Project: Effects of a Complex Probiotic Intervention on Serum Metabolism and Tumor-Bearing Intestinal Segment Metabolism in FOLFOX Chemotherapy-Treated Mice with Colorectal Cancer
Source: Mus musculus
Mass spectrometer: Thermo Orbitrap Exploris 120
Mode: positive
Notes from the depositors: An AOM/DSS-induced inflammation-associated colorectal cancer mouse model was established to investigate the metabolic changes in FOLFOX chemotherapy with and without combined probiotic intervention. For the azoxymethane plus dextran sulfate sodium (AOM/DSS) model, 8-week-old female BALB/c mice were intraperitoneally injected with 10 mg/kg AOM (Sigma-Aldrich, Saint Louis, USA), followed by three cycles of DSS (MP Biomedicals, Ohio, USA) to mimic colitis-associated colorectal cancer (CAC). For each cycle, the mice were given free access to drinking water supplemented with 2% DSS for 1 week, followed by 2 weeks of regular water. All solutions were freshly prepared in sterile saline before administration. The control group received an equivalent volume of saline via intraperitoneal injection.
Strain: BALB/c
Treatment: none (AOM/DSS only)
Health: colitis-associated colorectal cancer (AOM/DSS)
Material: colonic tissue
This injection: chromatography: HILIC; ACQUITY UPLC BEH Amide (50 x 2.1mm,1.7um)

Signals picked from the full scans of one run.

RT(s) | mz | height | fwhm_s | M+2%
225 | 445.036 | 1.7e5 | 3 | -
225 | 176.992 | 1.6e5 | 3 | -
225 | 407.080 | 1.5e5 | 3 | -
226 | 225.207 | 1.4e6 | 17 | -
226 | 198.085 | 1.2e6 | 5 | -
226 | 276.001 | 1.1e6 | 4 | -
226 | 290.182 | 1.1e6 | 4 | -
226 | 429.062 | 7.8e5 | 3 | -
226 | 578.305 | 6.1e5 | 3 | -
226 | 215.139 | 4.7e5 | 3 | -
226 | 107.065 | 4.6e5 | 5 | -
226 | 435.076 | 3.7e5 | 3 | -
226 | 232.092 | 2.3e5 | 3 | -
226 | 218.150 | 1.8e5 | 5 | -
226 | 219.134 | 1.7e5 | 4 | -
226 | 247.140 | 1.7e5 | 3 | -
226 | 385.085 | 1.7e5 | 3 | -
226 | 160.097 | 1.4e5 | 15 | -
226 | 371.240 | 1.3e5 | 12 | -
226 | 269.161 | 1.3e5 | 12 | -
226 | 85.132 | 1.2e5 | 13 | -
226 | 177.025 | 1.2e5 | 10 | -
226 | 365.104 | 1.2e5 | 3 | -
226 | 177.138 | 1.1e5 | 15 | -
226 | 570.457 | 9.8e4 | 7 | -
226 | 192.024 | 2.0e6 | 4 | -
226 | 84.044 | 1.9e6 | 5 | -
226 | 136.064 | 1.5e6 | 4 | -
226 | 102.055 | 1.1e6 | 5 | -
226 | 132.102 | 1.1e6 | 13 | -
226 | 198.038 | 1.1e6 | 4 | -
226 | 89.055 | 8.4e5 | 5 | -
226 | 175.071 | 8.1e5 | 4 | -
226 | 372.142 | 8.0e5 | 4 | -
226 | 153.071 | 7.3e5 | 5 | -
226 | 170.092 | 6.3e5 | 14 | -
226 | 361.059 | 5.7e5 | 3 | -
226 | 367.073 | 5.1e5 | 3 | -
226 | 214.059 | 4.5e5 | 4 | -
226 | 242.115 | 4.3e5 | 3 | -
226 | 338.182 | 4.0e5 | 4 | -
226 | 142.134 | 4.0e5 | 4 | -
226 | 147.113 | 3.7e5 | 5 | -
226 | 168.077 | 3.4e5 | 13 | -
226 | 207.998 | 3.4e5 | 3 | -
226 | 176.122 | 3.2e5 | 4 | -
226 | 451.045 | 3.0e5 | 3 | -
226 | 227.114 | 2.9e5 | 5 | -
226 | 383.042 | 2.6e5 | 3 | -
226 | 389.055 | 2.5e5 | 3 | -
226 | 317.218 | 2.4e5 | 3 | -
226 | 220.072 | 2.1e5 | 8 | -
226 | 270.119 | 2.1e5 | 10 | -
226 | 214.012 | 2.0e5 | 3 | -
226 | 284.135 | 1.9e5 | 12 | -
226 | 227.034 | 1.8e5 | 6 | -
226 | 70.065 | 1.7e5 | 14 | -
226 | 165.066 | 1.4e5 | 13 | -
226 | 197.032 | 1.2e5 | 4 | -
226 | 175.053 | 1.1e5 | 7 | -
226 | 149.057 | 1.1e5 | 3 | -
226 | 116.082 | 1.0e5 | 13 | -
226 | 345.224 | 1.0e5 | 3 | -
226 | 100.087 | 1.0e5 | 10 | -
227 | 72.081 | 2.0e6 | 4 | -
227 | 246.181 | 1.4e6 | 3 | -
227 | 112.087 | 7.8e5 | 5 | -
227 | 214.006 | 7.2e5 | 4 | -
227 | 243.109 | 5.9e5 | 4 | -
227 | 104.070 | 4.4e5 | 15 | -
227 | 129.066 | 4.3e5 | 15 | -
227 | 220.020 | 4.0e5 | 3 | -
227 | 213.098 | 3.2e5 | 12 | -
227 | 189.179 | 2.9e5 | 14 | -
227 | 203.150 | 2.9e5 | 13 | -
227 | 229.980 | 2.7e5 | 3 | -
227 | 255.098 | 2.6e5 | 13 | -
227 | 191.040 | 2.2e5 | 7 | -
227 | 252.033 | 1.9e5 | 3 | -
227 | 127.123 | 1.9e5 | 12 | -
227 | 163.050 | 1.6e5 | 15 | -
227 | 257.125 | 1.6e5 | 12 | -
227 | 186.124 | 1.5e5 | 11 | -
227 | 159.113 | 1.5e5 | 14 | -
227 | 229.154 | 1.4e5 | 8 | -
227 | 402.246 | 1.4e5 | 8 | -
227 | 111.055 | 1.3e5 | 14 | -
227 | 75.055 | 1.2e5 | 13 | -
227 | 235.994 | 1.1e5 | 3 | -
228 | 317.193 | 1.4e6 | 3 | -
228 | 284.160 | 4.4e5 | 6 | -
228 | 203.139 | 3.1e5 | 5 | -
228 | 170.129 | 1.7e5 | 15 | -
228 | 234.123 | 1.4e5 | 5 | -
228 | 276.191 | 1.6e6 | 4 | -
228 | 418.147 | 5.0e5 | 3 | -
228 | 546.029 | 3.6e5 | 3 | -
228 | 524.047 | 3.3e5 | 3 | -
228 | 290.135 | 2.7e5 | 5 | -
228 | 346.172 | 2.6e5 | 3 | -
228 | 288.130 | 2.5e5 | 3 | -
228 | 201.087 | 2.5e5 | 5 | -
228 | 126.102 | 2.1e5 | 14 | -
228 | 216.134 | 1.9e5 | 14 | -
228 | 101.071 | 1.3e5 | 13 | -
228 | 161.056 | 1.2e5 | 3 | -
228 | 115.069 | 1.1e5 | 14 | -
229 | 380.989 | 1.9e6 | 3 | -
229 | 398.975 | 1.2e6 | 3 | -
229 | 159.076 | 1.2e6 | 7 | -
229 | 116.070 | 1.0e6 | 15 | -
229 | 392.967 | 9.4e5 | 3 | -
229 | 133.061 | 7.5e5 | 10 | -
229 | 235.092 | 7.2e5 | 3 | -
229 | 120.065 | 7.0e5 | 14 | -
229 | 400.972 | 6.8e5 | 3 | -
229 | 394.964 | 5.3e5 | 3 | -
229 | 174.087 | 5.0e5 | 15 | -
229 | 402.971 | 4.3e5 | 3 | -
229 | 414.949 | 4.2e5 | 3 | -
229 | 396.963 | 3.9e5 | 3 | -
229 | 249.108 | 3.8e5 | 3 | -
229 | 245.124 | 2.8e5 | 3 | -
229 | 416.946 | 2.5e5 | 3 | -
229 | 226.180 | 2.4e5 | 15 | -
229 | 420.958 | 2.1e5 | 3 | -
229 | 337.142 | 1.9e5 | 3 | -
229 | 414.064 | 1.6e5 | 4 | -
229 | 483.953 | 1.3e5 | 3 | -
229 | 112.039 | 1.1e5 | 13 | -
229 | 231.134 | 1.1e5 | 6 | -
229 | 247.129 | 1.0e5 | 9 | -
229 | 115.086 | 1.0e5 | 13 | -
229 | 187.107 | 1.0e5 | 13 | -
230 | 134.045 | 1.5e6 | 8 | -
230 | 384.115 | 1.4e6 | 3 | -
230 | 128.070 | 3.9e5 | 14 | -
230 | 314.171 | 3.4e5 | 7 | -
230 | 134.081 | 3.1e5 | 4 | -
230 | 246.120 | 2.1e5 | 3 | -
230 | 226.211 | 2.0e5 | 14 | -
230 | 88.039 | 1.9e5 | 10 | -
230 | 357.213 | 1.6e5 | 3 | -
230 | 288.229 | 1.4e5 | 4 | -
230 | 255.182 | 1.1e5 | 6 | -
230 | 146.081 | 1.1e5 | 12 | -
230 | 178.009 | 1.5e6 | 6 | -
230 | 283.165 | 2.5e5 | 3 | -
230 | 333.059 | 2.1e5 | 7 | -
230 | 350.186 | 1.3e5 | 3 | -
230 | 131.081 | 1.0e5 | 13 | -
230 | 216.035 | 9.9e4 | 6 | -
231 | 199.991 | 6.1e5 | 6 | -
231 | 324.097 | 6.1e5 | 3 | -
231 | 193.983 | 3.0e5 | 6 | -
231 | 156.102 | 2.9e5 | 3 | -
231 | 333.028 | 2.5e5 | 3 | -
231 | 238.017 | 2.0e5 | 8 | -
231 | 215.965 | 2.0e5 | 6 | -
231 | 218.125 | 1.8e5 | 3 | -
231 | 178.992 | 1.4e5 | 7 | -
231 | 324.046 | 1.3e5 | 3 | -
231 | 364.038 | 1.2e5 | 5 | -
231 | 158.012 | 1.2e5 | 13 | -
231 | 297.967 | 1.1e5 | 6 | -
231 | 243.037 | 1.1e5 | 3 | -
232 | 286.043 | 1.6e6 | 3 | -
232 | 320.056 | 1.4e6 | 3 | -
232 | 331.209 | 7.0e5 | 4 | -
232 | 140.002 | 6.3e5 | 15 | -
232 | 220.118 | 5.1e5 | 3 | -
232 | 302.017 | 4.3e5 | 3 | -
232 | 162.076 | 4.1e5 | 5 | -
232 | 206.055 | 3.2e5 | 3 | -
232 | 303.130 | 1.9e5 | 4 | -
232 | 235.128 | 1.8e5 | 8 | -
232 | 284.968 | 1.3e5 | 6 | -
232 | 291.077 | 1.2e5 | 5 | -
232 | 265.020 | 1.2e5 | 3 | -
232 | 346.048 | 1.1e5 | 6 | -
232 | 352.055 | 1.1e5 | 6 | -
232 | 259.999 | 1.1e5 | 8 | -
232 | 219.097 | 1.9e6 | 4 | -
232 | 361.183 | 1.9e6 | 4 | -
232 | 349.018 | 7.7e5 | 2 | -
232 | 148.097 | 3.8e5 | 9 | -
232 | 276.156 | 3.8e5 | 3 | -
232 | 330.073 | 3.6e5 | 7 | -
232 | 278.076 | 3.5e5 | 4 | -
232 | 348.070 | 3.2e5 | 6 | -
232 | 370.999 | 3.0e5 | 2 | -
232 | 351.013 | 2.8e5 | 2 | -
232 | 287.171 | 2.5e5 | 3 | -
232 | 402.209 | 2.4e5 | 4 | -
232 | 270.145 | 2.0e5 | 10 | -
232 | 401.215 | 1.9e5 | 4 | -
232 | 417.246 | 1.7e5 | 6 | -
232 | 294.050 | 1.7e5 | 4 | -
232 | 195.123 | 1.5e5 | 14 | -
232 | 164.082 | 1.3e5 | 11 | -
